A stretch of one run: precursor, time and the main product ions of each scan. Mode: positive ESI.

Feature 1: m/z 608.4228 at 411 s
135.1169 25
357.2774 98
413.2419 34
431.2496 69
449.2577 35
450.2674 30
467.2750 34
605.3657 41
606.4381 33
608.4197 100

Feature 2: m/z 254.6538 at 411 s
119.0520 10
136.0748 12
161.0749 15
216.1288 23
219.1042 12
225.1351 44
231.0801 10
234.1417 100
237.1448 25
243.1363 20

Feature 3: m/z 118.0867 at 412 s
84.0431 12
92.9629 10
100.0751 5
118.0876 100

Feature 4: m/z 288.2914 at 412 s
95.0838 24
167.0455 22
216.1329 23
232.1299 22
235.1138 18
252.1265 29
265.1240 18
267.1490 20
270.2787 100
286.3125 31

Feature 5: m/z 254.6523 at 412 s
115.9306 16
188.0825 15
207.1208 17
221.0636 15
225.1386 53
233.1317 39
234.1423 100
237.1482 20
239.1517 18
243.1463 22

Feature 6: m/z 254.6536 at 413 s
164.0720 7
169.0942 7
216.1304 15
225.1322 42
233.1320 9
234.1399 100
239.1527 13
245.8975 7
246.1519 13
248.1484 7

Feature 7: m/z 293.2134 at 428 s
95.0839 9
117.0680 5
125.0957 7
149.0988 7
151.1137 58
177.1316 8
185.0139 6
223.1349 6
261.1461 6
293.2146 100

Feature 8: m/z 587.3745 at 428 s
126.0239 8
151.1121 11
159.1221 7
175.1526 10
221.1546 7
267.1967 8
293.2098 10
342.2492 8
568.4005 8
587.3738 100

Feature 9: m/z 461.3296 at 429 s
109.0660 29
131.0861 37
133.1012 21
157.1087 24
187.1538 31
267.2117 24
331.2624 30
441.2827 24
459.3001 21
461.3247 100

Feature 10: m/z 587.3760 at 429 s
126.0228 11
131.0897 12
223.1708 11
265.1792 21
552.3264 12
569.4118 10
584.3747 12
585.3019 17
585.3560 10
587.3688 100

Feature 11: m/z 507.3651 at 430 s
121.0996 32
157.0987 33
223.1647 37
339.2439 48
373.3085 36
471.3399 55
491.3439 53
505.3076 48
505.3469 63
507.3633 100

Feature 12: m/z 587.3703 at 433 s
85.0267 9
119.0861 7
183.1278 6
237.1521 9
293.2195 9
296.2399 7
365.2747 10
570.3937 6
584.3375 6
587.3739 100

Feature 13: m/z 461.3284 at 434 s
95.0863 13
147.1177 13
149.0988 14
239.1435 15
300.2124 15
443.3163 14
445.2715 21
446.3388 13
459.3101 26
461.3263 100

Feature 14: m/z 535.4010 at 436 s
125.0964 35
131.0870 38
173.1361 32
243.2097 33
349.2805 34
519.3464 32
532.3539 38
532.4030 51
533.3099 100
533.3755 95

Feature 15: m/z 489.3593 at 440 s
145.1056 41
175.1122 29
212.1146 34
435.3223 40
469.3382 31
471.3179 37
473.3440 30
487.2601 51
487.3008 41
489.3531 100

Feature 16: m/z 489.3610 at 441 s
95.0859 37
133.0694 27
135.1212 28
178.1348 27
235.1487 37
288.2092 27
330.1747 41
471.3460 29
487.2976 32
489.3641 100

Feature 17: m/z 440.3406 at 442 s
85.0270 10
137.1340 9
149.1318 8
219.2122 15
264.1688 7
313.2839 11
403.3217 13
438.2763 8
438.3242 8
440.3419 100

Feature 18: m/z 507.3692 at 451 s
184.0721 39
185.1285 37
313.2776 39
363.2861 99
487.3423 39
489.3607 97
504.3075 55
504.3502 59
505.2715 42
505.3618 100

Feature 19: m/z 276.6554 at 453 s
95.0847 100
109.0649 39
121.0966 34
123.1142 39
151.1470 56
163.0182 63
163.1210 51
210.9666 34
251.2386 37
253.1450 69

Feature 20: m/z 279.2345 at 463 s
81.0694 31
95.0862 30
97.1020 16
133.1092 24
136.9293 21
151.1510 23
159.1183 18
223.1672 27
263.2397 22
279.2361 100

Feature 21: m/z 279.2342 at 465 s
81.0714 20
95.0871 35
123.1178 20
137.1342 39
138.1065 21
164.0906 18
167.0753 18
190.9612 20
263.2410 20
279.2362 100

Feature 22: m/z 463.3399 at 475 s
165.0873 22
292.3033 100
293.3083 25
327.2892 17
423.2928 44
445.3347 31
447.3254 21
448.3200 18
461.1591 19
463.3395 70

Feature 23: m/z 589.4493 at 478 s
180.1039 18
299.1427 18
301.1568 67
302.1658 8
303.1712 15
571.4362 15
587.2941 9
587.3627 16
587.4323 26
589.4471 100

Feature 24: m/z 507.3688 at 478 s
104.1079 61
105.1115 6
125.0003 17
184.0757 100
339.2906 59
365.3085 8
389.2712 6
489.3549 8
505.3581 15
507.3654 10

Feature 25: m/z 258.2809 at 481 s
81.0671 8
99.1194 11
118.0484 10
131.1022 10
155.9651 9
193.0815 9
212.1060 10
229.1455 10
240.2634 9
258.2820 100

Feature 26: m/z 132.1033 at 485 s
86.0966 100
87.0999 11
111.0233 3
132.1042 91

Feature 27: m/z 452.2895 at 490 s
109.0996 21
149.1345 34
162.0223 91
180.0353 99
280.3016 100
281.3083 24
298.3160 41
307.2303 24
449.2946 24
450.3540 36

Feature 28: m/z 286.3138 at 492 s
111.0815 9
142.9911 9
155.0019 9
165.0698 10
177.1338 11
209.0498 8
246.7204 8
257.2404 8
273.7844 8
286.3128 100

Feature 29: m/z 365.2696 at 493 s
185.1392 8
195.1407 11
320.2729 10
322.1501 10
324.2250 10
343.1840 9
345.1957 11
362.2928 11
363.2531 58
365.2668 100

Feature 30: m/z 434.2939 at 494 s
122.0272 28
178.0525 20
179.0381 54
196.0669 93
313.2771 18
326.2628 29
358.2426 73
359.2398 21
432.3291 17
434.2983 100

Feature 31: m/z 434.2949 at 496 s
99.0809 23
136.1119 25
179.0354 55
196.0677 61
326.2726 33
358.2404 61
359.2448 31
371.3205 25
419.3124 23
434.2987 100

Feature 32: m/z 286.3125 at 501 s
85.1015 12
117.0932 14
135.0814 14
167.0036 11
171.1183 11
203.1657 13
213.1734 13
267.1970 16
269.2201 13
286.3117 100

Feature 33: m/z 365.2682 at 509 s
143.0882 5
171.1049 7
175.0779 5
184.0970 6
271.1198 6
285.0947 5
285.1656 5
363.2531 100
363.3438 5
365.2682 85

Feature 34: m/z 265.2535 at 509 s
109.1049 11
113.0961 12
123.0425 10
123.1196 12
124.1221 13
202.1132 12
245.1450 13
247.2409 17
249.2244 11
265.2561 100

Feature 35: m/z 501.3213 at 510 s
139.0765 5
203.1404 5
229.1667 5
333.2782 6
443.2612 6
461.2739 5
480.3276 6
499.3049 10
499.3664 10
501.3202 100

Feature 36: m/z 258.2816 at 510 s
97.0925 8
121.0443 11
147.0829 8
166.9789 8
175.1292 10
175.1519 12
221.1457 13
229.0675 7
239.1626 7
258.2806 100

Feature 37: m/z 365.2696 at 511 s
123.1200 8
125.0961 7
323.2058 11
328.1895 7
329.2357 7
338.2061 8
344.2470 8
363.2126 13
363.2550 100
365.2670 96

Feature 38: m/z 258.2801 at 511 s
83.0885 7
125.0342 11
136.9356 8
149.0976 11
181.0174 7
195.0372 6
202.1638 6
213.0237 7
256.1584 9
258.2791 100

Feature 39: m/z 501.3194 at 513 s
161.0808 6
293.2227 6
439.2771 6
446.3438 6
462.2663 7
463.3093 5
495.2828 5
498.3222 6
499.2997 10
501.3210 100

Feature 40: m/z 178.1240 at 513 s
108.0908 86
143.9964 100
149.0166 73

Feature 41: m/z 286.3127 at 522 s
83.0822 8
95.0932 7
97.0656 8
126.0264 12
221.0684 9
225.2220 8
257.2545 8
261.1561 9
273.1215 12
286.3133 100

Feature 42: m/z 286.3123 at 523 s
86.1058 6
95.0878 5
99.1201 5
123.1174 6
236.7568 11
241.2697 5
275.1729 8
284.2371 6
284.3415 5
286.3120 100

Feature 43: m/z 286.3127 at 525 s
85.1047 8
183.1655 9
186.1655 7
221.1573 9
223.1700 7
226.1757 8
244.1169 7
268.0931 8
269.2426 7
286.3129 100

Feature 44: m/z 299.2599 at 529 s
85.0648 21
97.1012 30
109.1052 27
175.1562 22
263.2386 27
279.2320 37
280.2361 21
281.2451 41
289.1783 23
299.2621 100

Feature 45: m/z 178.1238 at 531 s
176.9627 6
177.1144 5
177.1412 9
178.0917 13
178.1247 100

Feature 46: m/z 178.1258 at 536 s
122.0222 13
131.0022 16
168.0344 9
178.1252 100

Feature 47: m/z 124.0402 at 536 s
100.0261 5
124.0402 100

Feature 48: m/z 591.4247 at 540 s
193.1262 37
201.1526 32
277.2201 39
279.2353 41
355.2644 92
391.2810 63
555.4440 63
573.4418 38
589.3721 70
589.4420 100

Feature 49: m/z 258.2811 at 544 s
85.1028 13
123.0877 18
123.1129 7
129.0714 13
151.0593 7
175.1496 8
218.1215 6
223.0579 13
234.1611 12
258.2832 100

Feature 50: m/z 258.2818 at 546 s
85.0991 10
140.1163 5
149.1204 5
165.1303 4
176.0820 6
191.1518 8
219.9763 6
229.1501 4
256.2567 5
258.2835 100

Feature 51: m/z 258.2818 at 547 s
125.0722 12
135.1186 8
149.0135 6
156.8860 12
168.1009 12
208.0511 10
258.2802 100

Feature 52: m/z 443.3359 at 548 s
81.0680 4
125.1040 5
223.1656 4
337.2332 4
387.3368 5
394.7343 5
406.3490 5
420.4464 5
434.2436 5
443.3371 100

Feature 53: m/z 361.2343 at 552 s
85.1049 7
91.0550 13
109.1043 7
163.0963 7
269.0446 8
308.0164 8
315.7143 9
343.3070 8
359.2219 100
361.2392 96

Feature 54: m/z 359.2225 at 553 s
97.1003 8
151.1517 9
196.1303 13
224.7546 10
239.0059 8
266.1898 8
268.3006 26
294.1486 8
312.1968 9
359.2231 100

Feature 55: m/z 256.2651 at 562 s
103.0748 3
121.0987 3
162.0468 2
172.1747 3
195.1145 4
237.1576 2
241.1395 3
248.2082 2
253.1631 2
256.2664 100

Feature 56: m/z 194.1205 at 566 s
121.0759 9
124.1217 10
135.0504 6
135.1190 10
172.9796 8
194.1227 100

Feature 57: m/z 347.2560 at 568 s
93.0548 22
133.0663 12
205.0508 12
212.1400 12
218.1467 14
287.7628 23
304.1554 11
327.1984 13
345.3163 12
347.2535 100

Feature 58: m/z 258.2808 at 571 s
121.0790 5
130.0527 5
145.1071 7
161.1341 7
184.9917 6
190.1456 4
206.1815 5
210.0844 6
258.2791 100

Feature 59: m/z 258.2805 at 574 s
104.0216 4
134.0455 4
135.0827 4
150.9736 6
187.1496 5
211.1407 5
223.0745 4
229.1455 7
241.1027 5
258.2828 100

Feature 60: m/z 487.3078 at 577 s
151.0742 11
182.0567 9
197.0828 100
198.0848 16
237.1164 19
291.2333 10
469.2911 17
470.2856 11
485.3271 24
487.3128 50

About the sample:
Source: Mus musculus
MS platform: maXis
Preparation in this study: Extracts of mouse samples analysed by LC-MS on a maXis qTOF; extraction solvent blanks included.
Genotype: Cd8a knockout
Model: MUP-uPA
Study: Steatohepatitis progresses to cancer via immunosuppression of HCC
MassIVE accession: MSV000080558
